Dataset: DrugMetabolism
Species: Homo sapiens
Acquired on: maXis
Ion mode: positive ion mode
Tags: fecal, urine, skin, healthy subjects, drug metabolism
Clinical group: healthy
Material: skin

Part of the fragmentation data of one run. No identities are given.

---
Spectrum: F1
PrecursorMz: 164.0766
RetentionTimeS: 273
mz_values: [105.0294, 106.0329, 164.0767]
intensity_values: [100, 9, 34]

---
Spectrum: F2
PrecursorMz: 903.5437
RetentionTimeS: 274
mz_values: [89.0548, 131.0678, 133.0830, 175.0947, 177.1103, 221.1371, 247.2079, 291.2313, 870.5315, 871.0415, 900.5261, 901.0591, 901.5612, 903.5385]
intensity_values: [3, 1, 5, 1, 4, 2, 2, 3, 1, 1, 3, 13, 13, 100]

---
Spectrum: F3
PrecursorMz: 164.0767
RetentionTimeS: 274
mz_values: [105.0296, 106.0329, 164.0770]
intensity_values: [100, 12, 37]

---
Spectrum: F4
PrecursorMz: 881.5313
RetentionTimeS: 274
mz_values: [89.0559, 131.0676, 133.0830, 175.0951, 177.1105, 221.1389, 247.2037, 291.2311, 848.5275, 849.0225, 878.5154, 879.0441, 879.5485, 881.5266]
intensity_values: [4, 1, 6, 1, 5, 3, 2, 3, 2, 2, 3, 12, 13, 100]

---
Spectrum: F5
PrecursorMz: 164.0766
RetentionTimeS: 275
mz_values: [105.0295, 106.0325, 164.0768]
intensity_values: [100, 11, 37]

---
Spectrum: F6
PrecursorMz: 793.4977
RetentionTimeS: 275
mz_values: [89.0549, 133.0827, 155.0978, 175.0944, 177.1108, 199.1240, 221.1375, 243.1505, 247.2052, 265.1639, 291.2320, 790.4625, 790.9900, 791.4958]
intensity_values: [46, 100, 17, 18, 76, 22, 41, 32, 20, 30, 44, 27, 57, 53]

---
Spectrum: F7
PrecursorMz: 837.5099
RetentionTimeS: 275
mz_values: [87.0384, 89.0554, 133.0831, 177.1101, 199.1259, 221.1373, 247.2048, 265.1652, 291.2321, 804.4956, 834.4886, 835.0140, 835.5204, 837.4986]
intensity_values: [3, 6, 11, 8, 3, 5, 3, 5, 4, 3, 6, 10, 12, 100]

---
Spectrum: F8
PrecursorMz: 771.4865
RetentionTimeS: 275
mz_values: [87.0399, 89.0547, 133.0825, 155.0963, 177.1104, 199.1246, 221.1377, 243.1511, 247.2055, 265.1644, 291.2324, 768.4521, 768.9732, 769.4743]
intensity_values: [19, 45, 100, 20, 76, 26, 40, 25, 27, 30, 44, 22, 40, 29]

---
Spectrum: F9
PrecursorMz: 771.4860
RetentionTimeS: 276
mz_values: [89.0550, 133.0831, 155.0967, 177.1104, 199.1242, 221.1378, 243.1511, 247.2052, 265.1637, 291.2320, 768.4498, 768.9733, 769.4794, 769.9827]
intensity_values: [59, 100, 30, 80, 31, 48, 23, 28, 34, 47, 47, 61, 53, 30]

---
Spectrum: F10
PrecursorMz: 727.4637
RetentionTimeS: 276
mz_values: [87.0392, 89.0549, 133.0831, 155.0962, 177.1104, 199.1243, 221.1378, 243.1509, 247.2054, 265.1637, 291.2319, 724.4238, 724.9344, 725.4501]
intensity_values: [19, 41, 100, 27, 76, 32, 46, 30, 29, 26, 42, 19, 24, 18]

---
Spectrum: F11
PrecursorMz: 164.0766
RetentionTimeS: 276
mz_values: [105.0293, 106.0326, 164.0765]
intensity_values: [100, 12, 32]

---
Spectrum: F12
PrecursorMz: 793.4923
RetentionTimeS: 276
mz_values: [87.0396, 89.0547, 133.0826, 175.0957, 177.1103, 199.1260, 221.1387, 243.1505, 247.2061, 265.1639, 291.2303, 790.4633, 790.9859, 791.4905]
intensity_values: [19, 61, 100, 22, 94, 27, 61, 33, 43, 26, 38, 51, 84, 70]

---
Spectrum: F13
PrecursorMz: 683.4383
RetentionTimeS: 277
mz_values: [87.0395, 89.0548, 121.0616, 133.0830, 155.0967, 177.1105, 199.1241, 221.1374, 243.1518, 247.2046, 265.1646, 291.2318, 680.4024, 680.9087]
intensity_values: [20, 63, 17, 100, 31, 89, 29, 48, 31, 24, 24, 45, 20, 18]

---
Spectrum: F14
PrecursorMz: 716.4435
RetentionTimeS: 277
mz_values: [89.0554, 133.0828, 144.0745, 166.0883, 177.1104, 188.1021, 210.1167, 232.1290, 247.2058, 254.1424, 276.1553, 291.2321, 451.2302, 716.4438]
intensity_values: [51, 100, 32, 47, 62, 42, 33, 30, 32, 29, 24, 50, 32, 43]

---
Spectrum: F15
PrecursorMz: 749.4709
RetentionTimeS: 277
mz_values: [89.0551, 133.0829, 175.0944, 177.1098, 199.1230, 221.1377, 243.1514, 247.2044, 265.1640, 291.2302, 746.4404, 746.9679, 747.4652, 747.9703]
intensity_values: [43, 100, 24, 88, 25, 56, 32, 28, 24, 46, 35, 67, 58, 35]

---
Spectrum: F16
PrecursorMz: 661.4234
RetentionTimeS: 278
mz_values: [89.0551, 133.0831, 155.0969, 165.0892, 177.1104, 199.1238, 221.1376, 243.1512, 247.2051, 265.1638, 291.2316, 658.3853, 658.9102, 659.4160]
intensity_values: [61, 100, 35, 22, 96, 44, 64, 42, 23, 26, 45, 23, 32, 21]

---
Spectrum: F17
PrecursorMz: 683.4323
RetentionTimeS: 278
mz_values: [89.0549, 124.0772, 133.0831, 155.0977, 177.1105, 199.1258, 221.1375, 243.1512, 247.2058, 265.1635, 291.2327, 680.3994, 680.9202, 681.4299]
intensity_values: [56, 19, 100, 28, 83, 34, 47, 22, 23, 27, 45, 38, 45, 35]

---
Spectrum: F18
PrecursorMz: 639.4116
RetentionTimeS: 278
mz_values: [89.0548, 121.0608, 133.0828, 155.0963, 177.1104, 199.1242, 221.1375, 243.1514, 247.2058, 265.1642, 291.2319, 636.3739, 636.8937, 637.4031]
intensity_values: [52, 22, 100, 31, 87, 40, 46, 27, 23, 23, 36, 22, 26, 22]

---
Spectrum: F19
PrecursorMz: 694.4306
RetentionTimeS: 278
mz_values: [89.0550, 133.0830, 144.0746, 166.0885, 177.1105, 188.1009, 210.1152, 232.1296, 247.2048, 254.1425, 291.2312, 451.2292, 691.3993, 694.4291]
intensity_values: [62, 100, 37, 50, 55, 46, 38, 32, 41, 32, 56, 33, 34, 56]

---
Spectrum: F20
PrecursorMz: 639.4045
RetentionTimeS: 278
mz_values: [89.0552, 133.0828, 155.0972, 165.0891, 177.1103, 199.1245, 221.1377, 243.1519, 247.2051, 265.1645, 291.2319, 636.3741, 636.8975, 637.4028]
intensity_values: [54, 100, 36, 23, 99, 43, 60, 35, 27, 24, 46, 39, 58, 37]

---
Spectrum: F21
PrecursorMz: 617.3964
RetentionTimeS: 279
mz_values: [89.0549, 133.0828, 155.0965, 165.0892, 177.1105, 199.1244, 221.1378, 243.1510, 247.2049, 265.1650, 291.2313, 614.3602, 614.8813, 615.3923]
intensity_values: [62, 100, 37, 28, 88, 47, 54, 29, 27, 29, 42, 28, 28, 25]

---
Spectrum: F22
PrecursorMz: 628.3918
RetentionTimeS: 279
mz_values: [89.0552, 133.0831, 144.0749, 166.0880, 177.1101, 188.1018, 210.1164, 232.1293, 247.2049, 254.1434, 291.2315, 311.2044, 407.2040, 451.2320]
intensity_values: [89, 100, 31, 52, 53, 42, 44, 39, 30, 34, 49, 31, 30, 33]

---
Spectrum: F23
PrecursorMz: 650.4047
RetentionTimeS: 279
mz_values: [89.0545, 133.0834, 144.0744, 166.0887, 177.1106, 188.1020, 210.1149, 247.2055, 254.1420, 291.2317, 407.2034, 451.2304, 647.3718, 650.4033]
intensity_values: [75, 100, 43, 31, 43, 47, 37, 33, 32, 53, 27, 30, 36, 31]

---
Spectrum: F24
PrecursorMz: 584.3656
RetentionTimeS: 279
mz_values: [85.0965, 89.0548, 133.0829, 144.0746, 166.0882, 177.1104, 188.1019, 210.1155, 232.1288, 247.2045, 254.1427, 291.2318, 311.2015, 451.2303]
intensity_values: [30, 73, 100, 39, 55, 46, 50, 47, 35, 37, 40, 43, 32, 30]

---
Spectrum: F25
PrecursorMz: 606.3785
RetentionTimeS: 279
mz_values: [89.0549, 133.0824, 166.0880, 177.1117, 188.1013, 210.1162, 232.1306, 247.2056, 254.1423, 291.2314, 311.2014, 407.2045, 451.2294, 495.2572]
intensity_values: [70, 100, 38, 43, 49, 45, 50, 40, 39, 48, 43, 37, 39, 35]

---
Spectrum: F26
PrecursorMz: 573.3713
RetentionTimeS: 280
mz_values: [89.0549, 121.0617, 124.0779, 133.0828, 155.0966, 165.0888, 177.1109, 199.1241, 221.1374, 243.1518, 247.2052, 291.2319, 570.3342, 570.8437]
intensity_values: [68, 33, 23, 100, 42, 32, 89, 31, 44, 25, 23, 35, 28, 20]

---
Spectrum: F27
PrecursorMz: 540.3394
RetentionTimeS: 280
mz_values: [85.0960, 89.0552, 127.1450, 133.0828, 144.0741, 166.0870, 177.1111, 188.1018, 210.1145, 232.1318, 247.2055, 291.2325, 451.2329, 495.2575]
intensity_values: [49, 96, 28, 100, 36, 49, 65, 41, 33, 47, 45, 48, 54, 34]

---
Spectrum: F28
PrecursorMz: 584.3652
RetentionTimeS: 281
mz_values: [85.0957, 89.0549, 121.0608, 133.0833, 165.0898, 166.0895, 177.1113, 188.1015, 210.1157, 232.1283, 254.1428, 291.2318, 311.2030, 581.3348]
intensity_values: [34, 100, 34, 90, 35, 38, 63, 45, 37, 36, 36, 35, 35, 36]

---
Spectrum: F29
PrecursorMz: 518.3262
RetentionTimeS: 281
mz_values: [85.0961, 89.0549, 121.0615, 133.0827, 144.0745, 165.0876, 166.0893, 177.1102, 188.1027, 210.1165, 247.2052, 291.2308, 407.2033, 451.2292]
intensity_values: [50, 95, 30, 100, 25, 33, 58, 56, 49, 35, 27, 34, 22, 22]

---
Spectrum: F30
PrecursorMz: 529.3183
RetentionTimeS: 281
mz_values: [89.0547, 102.0632, 121.0616, 124.0765, 133.0825, 155.0971, 165.0881, 177.1099, 221.1373, 247.2041, 291.2316, 526.3076, 526.8127, 529.3167]
intensity_values: [7, 3, 5, 3, 9, 4, 4, 6, 4, 3, 5, 5, 3, 100]

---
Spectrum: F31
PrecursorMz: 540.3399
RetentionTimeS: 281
mz_values: [85.0960, 89.0554, 133.0826, 144.0749, 165.0888, 166.0880, 177.1097, 188.1015, 210.1166, 221.1387, 232.1301, 311.2023, 407.2021, 451.2309]
intensity_values: [25, 73, 100, 25, 32, 38, 78, 30, 38, 25, 28, 30, 25, 27]

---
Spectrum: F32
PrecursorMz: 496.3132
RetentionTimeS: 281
mz_values: [85.0959, 89.0548, 121.0608, 133.0826, 144.0742, 166.0890, 177.1123, 188.1002, 210.1149, 221.1375, 247.2032, 291.2317, 407.2063, 451.2276]
intensity_values: [66, 100, 48, 83, 38, 68, 31, 31, 34, 34, 35, 38, 36, 43]

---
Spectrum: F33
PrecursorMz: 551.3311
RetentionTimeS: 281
mz_values: [89.0553, 121.0624, 124.0770, 133.0828, 155.0979, 165.0900, 177.1104, 221.1383, 243.1494, 291.2291, 548.3223, 548.8210, 549.3489, 551.3299]
intensity_values: [6, 3, 2, 11, 4, 3, 9, 4, 2, 3, 3, 4, 3, 100]

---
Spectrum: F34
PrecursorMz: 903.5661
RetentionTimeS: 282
mz_values: [133.0833, 817.4576, 899.6093, 900.6199, 903.5647]
intensity_values: [1, 1, 2, 1, 100]

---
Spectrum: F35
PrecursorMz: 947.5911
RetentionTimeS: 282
mz_values: [943.6284, 944.6393, 945.5659, 947.5901]
intensity_values: [2, 1, 1, 100]

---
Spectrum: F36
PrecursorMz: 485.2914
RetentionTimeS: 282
mz_values: [85.0978, 89.0550, 121.0623, 133.0831, 155.0936, 165.0891, 177.1103, 199.1254, 221.1350, 247.2056, 482.2842, 482.7867, 483.2843, 485.2907]
intensity_values: [2, 4, 3, 5, 2, 3, 6, 2, 2, 2, 6, 4, 2, 100]

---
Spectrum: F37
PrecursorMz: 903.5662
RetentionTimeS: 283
mz_values: [817.4535, 899.6084, 900.6155, 901.5444, 903.5638]
intensity_values: [1, 2, 1, 1, 100]

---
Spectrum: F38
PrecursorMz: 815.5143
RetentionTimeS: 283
mz_values: [729.3992, 811.5657, 812.5651, 813.4960, 815.5121]
intensity_values: [1, 1, 1, 1, 100]

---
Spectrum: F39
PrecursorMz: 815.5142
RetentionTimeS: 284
mz_values: [89.0553, 729.4038, 811.5554, 812.4886, 812.5655, 813.4965, 815.5126]
intensity_values: [1, 1, 1, 1, 1, 1, 100]

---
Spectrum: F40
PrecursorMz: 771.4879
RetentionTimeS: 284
mz_values: [133.0826, 685.3733, 768.5373, 769.3708, 769.4755, 771.4866]
intensity_values: [1, 1, 1, 1, 1, 100]

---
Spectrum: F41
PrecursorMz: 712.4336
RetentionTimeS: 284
mz_values: [89.0535, 133.0822, 177.1099, 199.1236, 221.1366, 243.1535, 261.2244, 305.2478, 455.3702, 709.4430, 709.4880, 709.9493, 710.4459, 712.4297]
intensity_values: [3, 6, 4, 2, 2, 2, 2, 2, 3, 3, 2, 11, 9, 100]

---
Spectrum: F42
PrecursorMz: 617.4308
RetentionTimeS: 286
mz_values: [89.0550, 133.0830, 165.0882, 177.1096, 247.2034, 291.2323, 319.2236, 320.2251, 335.2595, 477.9919, 491.2835, 540.0077, 615.3500, 617.4229]
intensity_values: [13, 25, 5, 16, 12, 21, 15, 5, 6, 5, 6, 6, 6, 100]

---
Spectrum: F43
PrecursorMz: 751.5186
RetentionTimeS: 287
mz_values: [87.0390, 89.0546, 133.0806, 177.1077, 291.2332, 748.4434, 748.9382, 749.5006, 749.9370, 751.5168]
intensity_values: [1, 1, 1, 1, 1, 2, 2, 16, 1, 100]

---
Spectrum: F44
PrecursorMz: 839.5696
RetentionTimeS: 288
mz_values: [835.6185, 836.6132, 837.5544, 839.5691]
intensity_values: [1, 1, 2, 100]

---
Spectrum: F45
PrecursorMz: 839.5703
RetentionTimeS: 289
mz_values: [133.0821, 835.6142, 836.6210, 837.5508, 837.6193, 839.5684]
intensity_values: [1, 3, 1, 2, 1, 100]

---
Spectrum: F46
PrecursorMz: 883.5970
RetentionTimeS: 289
mz_values: [133.0831, 862.6093, 879.6473, 880.6434, 881.5797, 883.5955]
intensity_values: [1, 1, 3, 1, 1, 100]

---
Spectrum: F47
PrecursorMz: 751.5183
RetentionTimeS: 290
mz_values: [747.5657, 749.5051, 751.5177]
intensity_values: [1, 2, 100]

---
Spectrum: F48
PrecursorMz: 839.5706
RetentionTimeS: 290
mz_values: [835.6141, 836.6207, 837.5538, 839.5699]
intensity_values: [2, 1, 2, 100]

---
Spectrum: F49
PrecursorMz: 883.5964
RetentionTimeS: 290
mz_values: [879.6415, 880.6465, 881.5705, 883.5957]
intensity_values: [2, 1, 1, 100]

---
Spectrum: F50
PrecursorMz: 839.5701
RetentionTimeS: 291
mz_values: [818.5940, 835.6243, 836.6171, 837.5549, 839.5697]
intensity_values: [1, 1, 1, 4, 100]

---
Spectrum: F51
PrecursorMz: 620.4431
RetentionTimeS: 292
mz_values: [540.0059, 617.4224, 618.4246, 620.4436]
intensity_values: [4, 5, 3, 100]

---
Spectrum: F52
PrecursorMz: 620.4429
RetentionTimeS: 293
mz_values: [540.0056, 620.4434]
intensity_values: [2, 100]

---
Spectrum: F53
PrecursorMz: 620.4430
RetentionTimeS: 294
mz_values: [540.0074, 620.4429]
intensity_values: [2, 100]

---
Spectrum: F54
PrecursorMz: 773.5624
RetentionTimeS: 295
mz_values: [89.0553, 117.0874, 133.0831, 177.1109, 183.2089, 221.1370, 227.2353, 265.1650, 271.2632, 309.1909, 315.2894, 397.2442, 591.3594, 773.5623]
intensity_values: [33, 11, 63, 49, 18, 19, 8, 12, 16, 10, 15, 7, 12, 100]

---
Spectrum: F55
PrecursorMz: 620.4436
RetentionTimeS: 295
mz_values: [619.4394, 620.4427]
intensity_values: [100, 32]

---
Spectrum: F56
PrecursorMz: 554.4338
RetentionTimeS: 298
mz_values: [85.0963, 89.0549, 99.1130, 113.1283, 133.0827, 177.1105, 183.2097, 221.1380, 227.2374, 271.2632, 315.2899, 327.2008, 371.2277, 554.4339]
intensity_values: [13, 65, 10, 10, 100, 60, 17, 20, 11, 19, 17, 9, 50, 34]

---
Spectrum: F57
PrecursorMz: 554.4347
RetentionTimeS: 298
mz_values: [85.0965, 89.0551, 99.1129, 113.1288, 127.1437, 133.0827, 177.1106, 183.2096, 221.1380, 271.2637, 315.2891, 371.2278, 372.2311, 554.4348]
intensity_values: [10, 56, 10, 11, 10, 100, 56, 21, 17, 18, 15, 47, 8, 29]

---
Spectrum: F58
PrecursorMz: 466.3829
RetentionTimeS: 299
mz_values: [85.0965, 89.0551, 99.1130, 113.1286, 127.1445, 133.0830, 177.1111, 183.2094, 221.1390, 227.2355, 271.2660, 283.1750, 284.1778, 466.3828]
intensity_values: [19, 94, 12, 16, 12, 100, 56, 17, 10, 10, 15, 82, 16, 32]

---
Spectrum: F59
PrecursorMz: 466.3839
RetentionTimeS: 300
mz_values: [85.0970, 89.0551, 113.1295, 133.0832, 134.0862, 177.1106, 183.2097, 195.1216, 227.2357, 239.1488, 271.2616, 283.1745, 284.1779, 466.3844]
intensity_values: [16, 85, 14, 100, 9, 47, 23, 9, 10, 8, 10, 81, 10, 22]

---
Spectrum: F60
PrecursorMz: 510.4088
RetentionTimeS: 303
mz_values: [85.0961, 89.0549, 113.1294, 127.1445, 133.0829, 177.1108, 183.2092, 221.1381, 227.2347, 271.2644, 315.2894, 327.2010, 328.2037, 510.4093]
intensity_values: [12, 77, 9, 8, 100, 58, 19, 13, 8, 15, 13, 68, 11, 25]

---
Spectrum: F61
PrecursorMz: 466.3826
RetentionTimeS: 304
mz_values: [85.0962, 89.0549, 113.1284, 127.1451, 133.0829, 134.0866, 177.1108, 183.2093, 195.1221, 271.2638, 283.1747, 284.1781, 315.2897, 466.3820]
intensity_values: [10, 84, 9, 8, 100, 9, 48, 20, 10, 15, 89, 14, 9, 27]

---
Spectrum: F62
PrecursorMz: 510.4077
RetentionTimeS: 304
mz_values: [85.0963, 89.0550, 127.1446, 133.0829, 134.0872, 177.1110, 183.2088, 221.1382, 239.1500, 271.2636, 283.1745, 327.2009, 328.2075, 510.4098]
intensity_values: [12, 78, 7, 100, 8, 46, 19, 11, 7, 11, 12, 78, 13, 17]

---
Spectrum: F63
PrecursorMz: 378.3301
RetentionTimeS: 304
mz_values: [85.0960, 89.0552, 99.1125, 107.0659, 113.1289, 127.1447, 133.0828, 134.0859, 151.0934, 177.1101, 183.2095, 195.1215, 196.1260, 378.3295]
intensity_values: [10, 50, 5, 5, 5, 3, 48, 4, 8, 14, 8, 100, 8, 15]

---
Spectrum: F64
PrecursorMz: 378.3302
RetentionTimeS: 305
mz_values: [85.0961, 89.0552, 90.0578, 99.1122, 107.0660, 113.1289, 133.0833, 134.0865, 151.0940, 177.1092, 183.2091, 195.1212, 196.1251, 378.3293]
intensity_values: [8, 49, 2, 3, 6, 4, 41, 2, 7, 15, 3, 100, 9, 8]

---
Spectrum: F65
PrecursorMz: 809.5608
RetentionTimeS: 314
mz_values: [133.0818, 177.1170, 184.0755, 465.3314, 495.2528, 805.5046, 805.5506, 805.6145, 806.4986, 806.5509, 807.4894, 807.5408, 807.6245, 809.5601]
intensity_values: [1, 1, 1, 1, 1, 2, 2, 2, 2, 2, 1, 4, 2, 100]

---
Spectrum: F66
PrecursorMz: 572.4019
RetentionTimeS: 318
mz_values: [81.0264, 117.0873, 157.1004, 175.1297, 186.1221, 215.1439, 233.1730, 244.1648, 291.2193, 447.2929, 569.3596, 569.3998, 569.8665, 570.4007]
intensity_values: [29, 100, 31, 35, 58, 37, 27, 25, 17, 21, 36, 41, 16, 21]

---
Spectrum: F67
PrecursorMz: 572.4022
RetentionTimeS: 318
mz_values: [81.0258, 117.0875, 157.1019, 175.1300, 186.1228, 215.1446, 233.1769, 255.1575, 389.2507, 447.2930, 505.3379, 563.3771, 569.3991, 570.4032]
intensity_values: [46, 96, 56, 58, 100, 26, 31, 20, 35, 35, 20, 21, 29, 21]

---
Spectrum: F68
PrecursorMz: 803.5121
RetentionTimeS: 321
mz_values: [133.0831, 184.0741, 283.1511, 369.2939, 443.3724, 457.3294, 799.5184, 799.5817, 800.4596, 800.5109, 800.6001, 801.4831, 801.5403, 803.5129]
intensity_values: [7, 6, 5, 4, 7, 6, 15, 7, 5, 8, 7, 12, 12, 100]

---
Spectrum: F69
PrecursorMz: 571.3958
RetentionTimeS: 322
mz_values: [81.0265, 99.0761, 115.0735, 116.0742, 117.0891, 156.0921, 157.1007, 185.1144, 186.1170, 214.1374, 231.1603, 243.1566, 568.3873, 569.4025]
intensity_values: [23, 23, 48, 13, 25, 25, 13, 55, 15, 17, 14, 13, 15, 100]

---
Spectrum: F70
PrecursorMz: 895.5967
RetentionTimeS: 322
mz_values: [133.0829, 163.0773, 283.2643, 329.2434, 532.3788, 891.5725, 892.0495, 892.4990, 892.5842, 893.0517, 893.4559, 893.5403, 893.6112, 895.5975]
intensity_values: [3, 2, 2, 2, 2, 2, 3, 3, 9, 3, 2, 6, 9, 100]

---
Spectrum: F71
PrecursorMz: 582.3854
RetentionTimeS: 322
mz_values: [139.1075, 175.1321, 261.1116, 262.9978, 319.0618, 347.2513, 393.1403, 449.1994, 547.3896, 579.4005, 579.6940, 580.3649, 580.8751, 582.3820]
intensity_values: [2, 3, 4, 5, 4, 3, 3, 7, 3, 7, 2, 4, 4, 100]

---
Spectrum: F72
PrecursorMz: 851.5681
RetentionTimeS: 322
mz_values: [209.1072, 261.1136, 315.3038, 355.0726, 589.4887, 728.4629, 847.5648, 847.6155, 848.4473, 848.5392, 849.0495, 849.5751, 850.0005, 851.5725]
intensity_values: [2, 2, 1, 2, 2, 1, 6, 3, 2, 5, 2, 11, 2, 100]

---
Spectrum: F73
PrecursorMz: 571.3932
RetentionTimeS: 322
mz_values: [81.0257, 115.0726, 156.0938, 175.1317, 185.1140, 186.1211, 214.1343, 215.1434, 231.1610, 233.1707, 261.1120, 337.1038, 569.3289, 569.4016]
intensity_values: [17, 80, 16, 13, 73, 13, 23, 9, 14, 10, 11, 12, 10, 100]

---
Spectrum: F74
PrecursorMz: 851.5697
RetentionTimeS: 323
mz_values: [89.0550, 209.1206, 283.2637, 284.2676, 291.1974, 309.2709, 365.1375, 475.3162, 847.5547, 848.5364, 848.5949, 849.5079, 849.5807, 851.5690]
intensity_values: [3, 2, 3, 3, 3, 2, 3, 3, 7, 9, 5, 4, 13, 100]

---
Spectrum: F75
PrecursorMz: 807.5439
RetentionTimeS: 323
mz_values: [133.0822, 184.0722, 185.0716, 283.2608, 366.1414, 803.5317, 803.5889, 803.6308, 803.9700, 804.5142, 805.0085, 805.5405, 806.0009, 807.5437]
intensity_values: [1, 3, 1, 2, 1, 2, 2, 1, 1, 7, 3, 6, 1, 100]

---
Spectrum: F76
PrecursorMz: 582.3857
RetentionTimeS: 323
mz_values: [117.0825, 133.0863, 261.1077, 262.9901, 267.1571, 421.2307, 421.3643, 501.3839, 501.4341, 579.3840, 580.3329, 580.3676, 580.4130, 582.3842]
intensity_values: [4, 6, 6, 5, 5, 5, 5, 5, 5, 13, 5, 4, 4, 100]

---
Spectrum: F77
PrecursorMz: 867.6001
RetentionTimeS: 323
mz_values: [163.1068, 177.1059, 184.0826, 309.2827, 551.3196, 552.3248, 863.5355, 863.5770, 863.6681, 864.5338, 864.5800, 865.5591, 865.6034, 867.6007]
intensity_values: [1, 1, 1, 1, 15, 3, 4, 5, 2, 4, 4, 4, 2, 100]

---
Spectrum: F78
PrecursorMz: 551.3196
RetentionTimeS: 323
mz_values: [215.1247, 215.1500, 235.1765, 298.3510, 345.2464, 449.2565, 477.2454, 478.2536, 495.2443, 548.3682, 549.3057, 549.3668, 549.3863, 551.3181]
intensity_values: [1, 1, 1, 4, 1, 2, 4, 1, 2, 1, 5, 3, 4, 100]

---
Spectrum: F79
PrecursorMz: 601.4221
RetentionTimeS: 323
mz_values: [81.0261, 117.0863, 157.0961, 157.1220, 175.1313, 186.1212, 215.1466, 233.1746, 261.1088, 273.1827, 365.1323, 598.3981, 598.4849, 599.4205]
intensity_values: [27, 82, 26, 22, 42, 77, 29, 37, 33, 29, 46, 43, 30, 100]

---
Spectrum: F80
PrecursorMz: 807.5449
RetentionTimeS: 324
mz_values: [89.0546, 133.0845, 184.0721, 221.1368, 309.2787, 347.1824, 365.1344, 493.3260, 803.5013, 803.9725, 804.5298, 805.4977, 805.5531, 807.5446]
intensity_values: [5, 4, 6, 4, 11, 4, 5, 4, 15, 4, 25, 12, 18, 100]

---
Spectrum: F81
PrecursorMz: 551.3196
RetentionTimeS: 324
mz_values: [133.0820, 298.3440, 371.2319, 449.2442, 450.2403, 451.2678, 477.2465, 495.2548, 496.2823, 548.3629, 549.3033, 549.3714, 549.4192, 551.3203]
intensity_values: [1, 1, 1, 1, 1, 1, 2, 1, 1, 2, 11, 2, 1, 100]

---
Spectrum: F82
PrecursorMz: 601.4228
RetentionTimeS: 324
mz_values: [81.0258, 117.0868, 175.1295, 186.1224, 206.1402, 215.1422, 233.1755, 291.2130, 365.1361, 389.2545, 447.2956, 598.3901, 599.4063, 599.4501]
intensity_values: [36, 76, 45, 100, 20, 47, 50, 19, 24, 35, 19, 29, 31, 37]

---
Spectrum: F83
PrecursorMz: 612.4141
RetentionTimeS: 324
mz_values: [175.1299, 186.1233, 215.1453, 305.1564, 366.1407, 393.3508, 411.3658, 429.3736, 609.3279, 609.4081, 609.8413, 609.9025, 610.3290, 612.4127]
intensity_values: [1, 2, 1, 1, 1, 2, 3, 2, 5, 4, 2, 2, 2, 100]

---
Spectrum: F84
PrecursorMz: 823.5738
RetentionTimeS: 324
mz_values: [227.2070, 277.2087, 365.1392, 507.2868, 507.3666, 551.1415, 819.4992, 819.5620, 820.0050, 820.1065, 820.5021, 820.5645, 821.5244, 823.5735]
intensity_values: [1, 1, 1, 1, 1, 1, 4, 2, 1, 1, 4, 4, 2, 100]

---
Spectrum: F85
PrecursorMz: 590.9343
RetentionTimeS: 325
mz_values: [87.0399, 108.0822, 115.0726, 117.0879, 137.1016, 146.1097, 175.1309, 176.1333, 204.1512, 233.1740, 234.1761, 291.2170, 588.4281, 589.3715]
intensity_values: [12, 36, 19, 100, 33, 15, 64, 13, 41, 40, 12, 17, 13, 17]

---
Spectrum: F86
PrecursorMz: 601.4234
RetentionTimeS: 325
mz_values: [81.0256, 99.0777, 117.0878, 157.1001, 175.1295, 186.1232, 215.1438, 233.1732, 244.1650, 273.1887, 389.2513, 563.3763, 599.4442, 601.4193]
intensity_values: [22, 17, 96, 22, 43, 100, 57, 37, 37, 14, 18, 19, 32, 16]

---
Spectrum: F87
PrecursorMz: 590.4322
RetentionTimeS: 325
mz_values: [108.0820, 115.0717, 117.0872, 137.1036, 157.1214, 166.1258, 175.1309, 176.1357, 195.1457, 204.1525, 233.1744, 262.1966, 291.2166, 429.3768]
intensity_values: [54, 15, 78, 27, 13, 34, 100, 10, 10, 28, 49, 12, 11, 9]

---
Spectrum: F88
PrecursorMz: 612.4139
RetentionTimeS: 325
mz_values: [101.0921, 117.0843, 175.1282, 186.1209, 215.1386, 273.1881, 283.2625, 383.2965, 609.3510, 609.4266, 610.3350, 610.4156, 610.4490, 612.4127]
intensity_values: [1, 1, 1, 2, 1, 1, 3, 1, 2, 3, 1, 1, 1, 100]

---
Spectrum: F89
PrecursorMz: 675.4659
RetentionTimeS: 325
mz_values: [133.0863, 147.0523, 188.1030, 309.2683, 337.1056, 365.1353, 365.1778, 366.1370, 655.4825, 672.4329, 672.4831, 672.9313, 673.4827, 675.4626]
intensity_values: [2, 3, 3, 2, 9, 24, 4, 5, 3, 4, 3, 6, 19, 100]

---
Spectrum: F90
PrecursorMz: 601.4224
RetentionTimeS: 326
mz_values: [81.0259, 117.0878, 157.1004, 175.1310, 186.1219, 215.1437, 233.1747, 244.1659, 273.1860, 389.2513, 447.2917, 563.3829, 599.4319, 601.4175]
intensity_values: [15, 60, 27, 41, 100, 41, 28, 30, 18, 22, 20, 14, 13, 14]

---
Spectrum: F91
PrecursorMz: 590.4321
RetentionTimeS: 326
mz_values: [99.0785, 108.0821, 115.0719, 117.0870, 137.1039, 146.1099, 166.1260, 175.1303, 204.1525, 233.1745, 262.1948, 291.2175, 587.4106, 588.4158]
intensity_values: [22, 80, 20, 100, 64, 22, 38, 80, 32, 58, 19, 19, 86, 39]
